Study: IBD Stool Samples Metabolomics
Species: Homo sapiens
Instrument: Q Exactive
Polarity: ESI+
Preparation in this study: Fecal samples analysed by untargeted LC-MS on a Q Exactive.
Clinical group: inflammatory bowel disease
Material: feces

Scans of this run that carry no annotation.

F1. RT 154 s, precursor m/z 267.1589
mass = np.array([267.1581, 249.1486, 249.1128, 167.1070, 149.0962, 135.0809, 121.1013, 120.0811, 119.0858, 107.0857, 105.0701, 95.0493, 86.0966, 72.0811])
rel = np.array([100, 84, 50, 59, 55, 47, 52, 62, 50, 78, 62, 61, 61, 92])

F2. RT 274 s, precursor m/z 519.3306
mass = np.array([519.3301, 161.1327, 135.1173, 131.0861, 121.1015, 109.1014, 107.0856, 97.0648, 95.0857, 93.0699, 91.8889, 81.0700, 71.0495, 69.0702])
rel = np.array([100, 10, 12, 10, 9, 8, 10, 8, 13, 9, 10, 12, 8, 9])

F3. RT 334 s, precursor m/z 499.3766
mass = np.array([499.3757, 184.0734, 119.0860, 109.1013, 107.9672, 107.0857, 105.0701, 95.0857, 93.0701, 91.8902, 89.0601, 83.0857, 81.0701, 71.0857])
rel = np.array([100, 6, 5, 6, 6, 6, 7, 5, 4, 5, 5, 4, 5, 5])

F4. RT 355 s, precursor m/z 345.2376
mass = np.array([345.2379, 240.2688, 123.0809, 121.1012, 119.0858, 109.1014, 106.0501, 97.1012, 95.0856, 83.0858, 81.0701, 76.0396, 69.0703, 67.0546])
rel = np.array([100, 1, 1, 1, 1, 1, 1, 1, 1, 1, 1, 1, 1, 1])

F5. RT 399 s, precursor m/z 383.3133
mass = np.array([383.3135, 381.1270, 316.7426, 316.1311, 315.1914, 234.8532, 196.9017, 149.9075, 123.0808, 108.1086, 95.0856, 81.0701, 60.0811, 57.0703])
rel = np.array([100, 9, 9, 8, 10, 7, 7, 7, 8, 7, 15, 8, 6, 6])

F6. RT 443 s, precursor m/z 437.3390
mass = np.array([437.3392, 418.7740, 415.3495, 258.0180, 239.1491, 133.0859, 123.1167, 120.9641, 119.8618, 109.9777, 105.0702, 99.0439, 89.0597, 80.9685])
rel = np.array([100, 3, 3, 3, 3, 3, 3, 3, 3, 3, 3, 3, 7, 3])
